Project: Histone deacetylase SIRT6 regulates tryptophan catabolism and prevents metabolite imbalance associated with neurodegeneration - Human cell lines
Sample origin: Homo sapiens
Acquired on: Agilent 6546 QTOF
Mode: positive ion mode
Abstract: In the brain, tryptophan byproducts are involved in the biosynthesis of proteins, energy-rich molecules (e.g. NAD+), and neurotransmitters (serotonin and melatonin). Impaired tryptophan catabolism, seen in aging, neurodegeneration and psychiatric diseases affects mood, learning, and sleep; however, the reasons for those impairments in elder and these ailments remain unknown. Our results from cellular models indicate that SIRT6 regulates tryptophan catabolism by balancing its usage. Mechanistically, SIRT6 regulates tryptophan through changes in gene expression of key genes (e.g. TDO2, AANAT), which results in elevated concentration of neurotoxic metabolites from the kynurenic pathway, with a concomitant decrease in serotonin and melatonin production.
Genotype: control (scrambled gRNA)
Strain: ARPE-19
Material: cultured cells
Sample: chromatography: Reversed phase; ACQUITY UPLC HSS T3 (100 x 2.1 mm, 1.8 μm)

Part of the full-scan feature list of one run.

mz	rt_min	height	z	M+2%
146.117	3.96	1.9e4	-	-
101.060	3.98	3.6e4	-	-
243.133	3.98	3.0e4	-	-
561.921	3.98	2.8e4	-	-
595.929	3.98	2.5e4	-	-
132.076	3.98	1.8e4	-	-
187.013	4.00	8.4e4	-	-
573.947	4.00	6.1e4	1	-
628.900	4.00	2.4e4	1	-
247.128	4.02	1.3e5	1	-
246.144	4.02	6.8e4	-	-
220.132	4.02	4.1e4	-	-
301.976	4.02	4.0e4	-	-
578.923	4.02	3.6e4	-	-
362.101	4.02	2.4e4	1	-
285.278	4.02	2.2e4	-	-
449.223	4.05	1.1e5	1	-
281.149	4.05	3.1e4	1	-
65.013	4.05	2.0e4	-	-
471.205	4.05	1.8e4	-	-
260.160	4.07	6.6e4	1	-
171.062	4.07	3.8e4	-	-
243.074	4.07	2.3e4	-	-
436.137	4.07	2.1e4	1	-
589.919	4.07	1.7e4	-	-
499.675	4.13	1.1e5	2	-
976.362	4.13	4.2e4	1	17
998.343	4.13	2.5e4	1	-
488.180	4.13	2.5e4	-	-
499.171	4.13	2.0e4	-	-
607.921	4.15	3.0e4	-	-
117.091	4.17	4.0e4	-	-
173.057	4.19	3.5e4	-	-
115.039	4.21	1.2e5	-	-
170.081	4.21	1.1e5	1	-
176.074	4.21	4.9e4	-	-
133.049	4.21	3.1e4	-	-
155.031	4.21	2.2e4	-	-
279.133	4.21	1.8e4	-	-
281.113	4.23	5.2e4	1	-
246.127	4.23	3.9e4	-	-
332.217	4.25	3.3e4	1	-
104.070	4.25	2.3e4	-	-
564.196	4.27	8.1e4	2	-
552.701	4.27	1.8e4	-	-
417.245	4.30	1.1e5	1	-
223.107	4.30	9.3e4	1	-
196.096	4.30	7.9e4	1	9
255.131	4.30	1.7e4	-	-
194.117	4.32	4.4e4	-	-
549.970	4.32	2.8e4	-	-
225.120	4.32	2.5e4	-	-
354.076	4.32	2.0e4	-	-
59.049	4.34	9.1e4	-	-
135.101	4.34	7.6e4	-	-
152.128	4.34	5.0e4	-	-
117.091	4.34	5.0e4	-	-
173.057	4.34	5.0e4	-	-
301.125	4.34	2.4e4	-	-
276.180	4.34	2.2e4	-	-
201.073	4.36	2.5e4	-	-
306.147	4.36	2.5e4	-	-
332.091	4.38	4.3e4	1	-
285.051	4.38	1.9e4	-	-
384.083	4.40	5.0e4	1	-
100.112	4.40	3.4e4	-	-
362.101	4.40	2.2e4	-	-
344.181	4.40	2.0e4	1	-
229.154	4.42	1.7e4	-	-
274.164	4.44	7.5e4	1	-
101.059	4.44	4.7e4	-	-
334.155	4.44	2.3e4	-	-
119.070	4.44	2.0e4	-	-
231.170	4.48	1.4e5	-	-
299.100	4.48	1.7e4	-	-
617.726	4.50	2.2e4	2	-
373.207	4.53	2.1e4	1	-
187.094	4.55	3.7e4	-	-
401.202	4.55	3.1e4	1	-
322.136	4.55	1.8e4	-	-
218.138	4.57	1.9e4	-	-
208.133	4.59	1.4e5	1	-
90.976	4.59	5.9e4	-	-
304.149	4.61	2.2e4	-	-
660.634	4.61	2.0e4	3	-
73.532	4.63	7.6e4	-	-
185.114	4.63	2.5e4	-	-
203.139	4.65	7.8e4	1	-
269.110	4.65	3.8e4	1	-
243.133	4.69	1.1e5	1	-
283.126	4.69	4.3e4	1	-
105.042	4.71	5.6e4	-	-
300.191	4.71	2.7e4	1	-
307.165	4.73	2.2e4	-	-
436.228	4.76	4.1e4	1	-
234.079	4.78	8.9e4	1	5
74.032	4.78	1.8e4	-	-
238.107	4.80	4.4e4	-	-
218.138	4.82	5.6e4	1	-
161.092	4.84	2.2e4	-	-
302.196	4.86	3.9e4	1	-
254.117	4.86	3.7e4	1	-
293.991	4.86	2.9e4	-	-
146.027	4.86	2.6e4	-	-
606.919	4.88	1.5e5	-	-
264.126	4.88	9.5e4	1	-
254.136	4.92	7.0e4	1	-
332.181	4.92	5.5e4	1	-
115.039	4.92	3.1e4	-	-
246.144	4.96	2.0e4	-	-
199.094	4.98	2.5e4	-	-
608.255	5.01	7.1e4	1	9
203.139	5.03	1.8e4	-	-
366.165	5.07	3.3e4	1	-
174.022	5.09	2.1e4	-	-
186.058	5.11	2.6e4	-	-
257.247	5.13	3.0e4	-	-
312.132	5.13	2.3e4	3	-
146.117	5.15	7.2e4	1	-
301.474	5.17	1.2e5	-	-
239.236	5.17	2.5e4	-	-
322.488	5.17	1.8e4	-	-
122.096	5.19	4.3e4	-	-
304.150	5.21	3.2e4	-	-
234.079	5.24	3.1e4	1	-
362.155	5.24	1.9e4	-	-
277.104	5.26	1.6e5	1	8
136.112	5.28	2.7e4	-	-
453.342	5.32	4.9e4	1	-
348.248	5.32	2.7e4	1	-
203.139	5.34	2.3e4	-	-
135.101	5.36	8.7e4	-	-
115.075	5.36	3.3e4	-	-
280.960	5.38	5.3e4	-	-
229.154	5.40	6.6e4	1	-
247.128	5.44	7.0e4	1	-
320.123	5.44	3.6e4	1	-
141.958	5.49	3.6e4	-	-
57.070	5.55	3.2e4	-	-
61.039	5.59	7.5e4	-	-
305.134	5.59	2.0e4	-	-
318.165	5.61	2.3e4	1	-
169.047	5.65	4.8e4	-	-
129.054	5.65	3.2e4	1	-
146.117	5.65	2.8e4	-	-
147.065	5.67	1.8e4	-	-
182.985	5.72	4.7e4	-	-
244.154	5.72	2.6e4	-	-
102.091	5.74	2.7e4	-	-
275.110	5.76	7.2e4	1	-
172.956	5.76	2.6e4	-	-
91.504	5.76	2.1e4	-	-
276.180	5.78	1.4e5	1	-
183.099	5.80	9.3e4	1	-
202.086	5.80	5.8e4	1	-
143.106	5.80	3.5e4	-	-
302.207	5.80	1.9e4	-	-
304.150	5.82	8.4e4	-	-
203.139	5.82	5.3e4	1	-
264.093	5.82	3.2e4	2	-
213.073	5.82	3.0e4	-	-
130.159	5.82	2.2e4	-	-
173.078	5.84	2.1e4	-	-
82.026	5.84	1.9e4	-	-
136.062	5.86	6.6e4	-	-
253.118	5.86	5.8e4	1	-
415.175	5.88	4.7e4	1	-
243.170	5.88	4.6e4	1	-
320.078	5.88	2.1e4	-	-
184.985	5.88	1.7e4	-	-
247.128	5.90	2.0e4	-	-
321.987	5.92	5.8e4	-	-
229.118	5.92	2.1e4	-	-
231.120	5.95	2.6e4	-	-
376.171	5.99	1.8e4	-	-
439.130	5.99	1.7e4	-	-
178.053	6.01	3.8e4	-	-
200.035	6.01	3.2e4	-	-
386.193	6.01	2.8e4	1	-
150.058	6.01	2.4e4	-	-
494.667	6.03	9.5e4	2	-
483.207	6.03	4.8e4	1	-
505.657	6.03	3.4e4	2	-
988.325	6.03	3.3e4	1	16
61.007	6.05	4.2e4	-	-
158.003	6.07	8.1e4	-	-
401.250	6.07	1.9e4	1	-
81.520	6.09	1.5e5	-	-
217.154	6.09	4.9e4	1	-
472.157	6.09	3.0e4	1	-
359.142	6.09	1.8e4	-	-
90.507	6.11	5.0e4	-	-
125.986	6.11	2.7e4	-	-
345.144	6.11	1.9e4	-	-
130.008	6.11	1.7e4	-	-
559.188	6.15	9.9e4	2	-
570.179	6.15	5.2e4	2	-
143.039	6.15	2.1e4	-	-
102.091	6.18	6.3e4	-	-
276.180	6.18	2.5e4	-	-
263.142	6.20	7.1e4	1	-
357.087	6.20	5.2e4	1	-
294.144	6.20	2.9e4	-	-
158.962	6.20	1.9e4	-	-
136.112	6.22	1.5e5	1	-
89.507	6.24	1.4e5	-	-
601.333	6.24	1.1e5	1	-
223.414	6.24	5.6e4	3	-
334.617	6.24	2.7e4	-	-
550.486	6.24	1.9e4	-	-
623.708	6.24	1.7e4	2	-
301.170	6.26	4.7e4	-	-
291.145	6.28	1.4e5	1	-
272.676	6.28	3.7e4	2	-
334.139	6.28	2.9e4	-	-
234.079	6.30	1.1e5	1	7
711.991	6.30	1.7e4	3	-
156.042	6.32	2.2e4	-	-
159.065	6.34	6.0e4	-	-
199.057	6.34	5.6e4	-	-
301.672	6.34	1.7e4	-	-
140.068	6.36	1.2e5	-	-
113.059	6.36	4.1e4	-	-
287.585	6.36	2.9e4	-	-
178.134	6.36	2.7e4	-	-
153.052	6.36	1.7e4	-	-
566.888	6.38	1.1e5	-	-
405.569	6.38	4.8e4	2	-
567.289	6.38	4.6e4	-	-
448.239	6.38	3.9e4	-	-
447.988	6.38	3.3e4	-	-
597.315	6.38	1.7e4	-	-
708.358	6.40	8.3e4	2	-
567.088	6.40	8.1e4	-	-
566.687	6.40	6.9e4	-	-
708.107	6.40	6.0e4	2	-
244.154	6.40	4.7e4	-	-
585.287	6.40	4.4e4	1	-
590.509	6.40	3.6e4	-	-
590.710	6.40	2.8e4	-	-
590.310	6.40	2.4e4	-	-
508.239	6.40	2.2e4	-	-
590.911	6.40	2.1e4	-	-
419.189	6.40	1.9e4	-	-
381.176	6.40	1.9e4	-	-
215.089	6.40	1.7e4	-	-
237.123	6.43	1.3e5	-	-
441.212	6.43	4.0e4	-	-
264.094	6.43	3.3e4	-	-
943.806	6.43	3.0e4	3	-
737.885	6.43	2.4e4	-	-
267.133	6.43	2.4e4	-	-
440.249	6.43	2.3e4	-	-
401.202	6.43	1.8e4	-	-
738.135	6.43	1.7e4	-	-
443.195	6.45	7.7e4	1	-
765.003	6.45	5.9e4	1	-
221.092	6.45	4.3e4	-	-
969.092	6.45	3.7e4	1	23
205.334	6.45	3.7e4	-	-
160.075	6.45	3.1e4	-	-
346.154	6.45	3.0e4	1	-
983.511	6.45	2.1e4	-	-
601.297	6.45	2.1e4	-	-
514.202	6.45	2.0e4	1	-
453.150	6.45	2.0e4	1	-
431.168	6.47	1.4e5	1	5
132.081	6.47	1.4e5	1	-
146.060	6.47	1.1e5	1	-
435.259	6.47	1.1e5	1	-
130.065	6.47	1.0e5	1	-
144.081	6.47	5.7e4	1	-
205.311	6.47	4.5e4	-	-
667.195	6.47	4.1e4	1	35
204.089	6.47	3.7e4	2	-
364.186	6.47	3.6e4	1	-
157.076	6.47	3.5e4	-	-
118.065	6.47	3.2e4	-	-
916.180	6.47	3.0e4	1	-
407.171	6.47	2.9e4	1	-
143.073	6.47	2.6e4	-	-
205.373	6.47	2.6e4	-	-
170.060	6.47	2.4e4	-	-
237.086	6.47	2.3e4	-	-
632.249	6.47	2.3e4	2	-
205.354	6.47	2.2e4	-	-
841.323	6.47	2.0e4	1	-
203.081	6.47	1.9e4	-	-
390.186	6.47	1.7e4	-	-
217.154	6.49	8.8e4	1	-
160.096	6.49	8.2e4	1	-
810.131	6.49	6.4e4	1	12
364.222	6.49	5.0e4	-	-
631.307	6.49	2.9e4	-	-
378.202	6.49	2.2e4	-	-
510.193	6.49	2.1e4	2	-
205.392	6.49	2.0e4	-	-
698.385	6.51	6.4e4	1	13
182.079	6.51	4.6e4	-	-
127.039	6.51	4.0e4	-	-
160.133	6.51	2.2e4	-	-
618.812	6.51	2.2e4	-	-
499.250	6.51	2.1e4	-	-
472.239	6.51	2.1e4	1	-
182.115	6.51	1.7e4	-	-
618.560	6.51	1.7e4	2	-
197.128	6.53	1.5e5	1	-
369.212	6.53	5.3e4	1	-
349.696	6.53	2.6e4	2	-
340.162	6.53	2.1e4	-	-
676.333	6.53	2.0e4	-	-
245.099	6.53	2.0e4	-	-
177.100	6.55	7.1e4	-	-
115.088	6.55	4.9e4	-	-
246.127	6.55	4.4e4	-	-
204.060	6.55	3.4e4	-	-
117.549	6.55	2.8e4	-	-
137.085	6.55	2.7e4	-	-
832.113	6.55	1.9e4	1	-
439.675	6.55	1.9e4	-	-
245.185	6.55	1.9e4	-	-
96.081	6.55	1.7e4	-	-
209.138	6.57	9.4e4	-	-
663.687	6.57	9.0e4	3	-
380.111	6.57	7.1e4	-	-
340.465	6.57	6.2e4	3	-
536.270	6.57	4.7e4	1	-
226.164	6.57	4.6e4	-	-
995.026	6.57	1.9e4	2	-
498.268	6.59	1.6e5	-	-
498.017	6.59	1.5e5	2	-
281.113	6.59	1.4e5	1	-
102.091	6.59	6.6e4	-	-
498.769	6.59	4.2e4	-	-
551.966	6.59	2.4e4	-	-
227.558	6.61	1.0e5	2	-
454.109	6.61	4.6e4	-	-
451.214	6.61	2.1e4	1	-
241.658	6.61	2.1e4	-	-
712.219	6.63	1.6e5	-	-
712.362	6.63	1.5e5	1	-
830.754	6.63	1.5e5	2	-
140.068	6.63	1.3e5	1	-
712.076	6.63	1.2e5	1	-
263.142	6.63	1.2e5	-	-
712.505	6.63	1.2e5	-	-
830.587	6.63	1.1e5	3	-
831.088	6.63	1.1e5	-	-
301.474	6.63	8.6e4	2	-
712.648	6.63	7.5e4	-	-
249.087	6.63	6.9e4	-	-
830.419	6.63	4.7e4	-	-
996.903	6.63	4.6e4	-	-
712.792	6.63	4.4e4	-	-
996.703	6.63	4.4e4	-	-
831.422	6.63	4.4e4	-	-
711.932	6.63	4.2e4	-	-
623.317	6.63	3.9e4	-	-
623.443	6.63	3.5e4	-	-
997.104	6.63	3.3e4	-	-
996.502	6.63	3.2e4	-	-
530.244	6.63	2.8e4	-	-
623.568	6.63	2.4e4	-	-
997.303	6.63	2.4e4	-	-
623.191	6.63	2.2e4	2	-
80.948	6.63	1.8e4	-	-
357.189	6.63	1.8e4	-	-
295.128	6.66	1.3e5	1	-
516.317	6.66	6.1e4	1	-
258.662	6.66	5.2e4	2	-
321.987	6.66	4.6e4	2	-
280.960	6.66	3.5e4	2	-
156.042	6.66	2.4e4	-	-
277.118	6.66	2.2e4	-	-
512.270	6.66	2.2e4	-	-
251.105	6.66	1.9e4	-	-
321.130	6.68	9.4e4	-	-
262.118	6.68	4.2e4	-	-
261.130	6.68	3.9e4	-	-
158.117	6.68	2.4e4	-	-
680.062	6.68	1.9e4	-	-
225.109	6.68	1.8e4	-	-
332.163	6.68	1.7e4	-	-
286.139	6.70	4.7e4	-	-
680.652	6.70	3.7e4	-	-
398.222	6.70	3.7e4	2	-
795.439	6.70	2.8e4	1	-
126.022	6.70	2.0e4	-	-
230.024	6.72	5.5e4	-	-
412.558	6.72	5.3e4	2	-
830.126	6.72	5.2e4	1	-
405.569	6.72	5.0e4	2	-
420.544	6.72	4.4e4	2	-
393.585	6.72	4.1e4	-	-
174.058	6.72	3.6e4	-	-
680.452	6.72	3.2e4	-	-
850.564	6.72	2.8e4	2	-
680.853	6.72	2.8e4	-	-
144.065	6.72	2.7e4	-	-
681.053	6.72	2.6e4	-	-
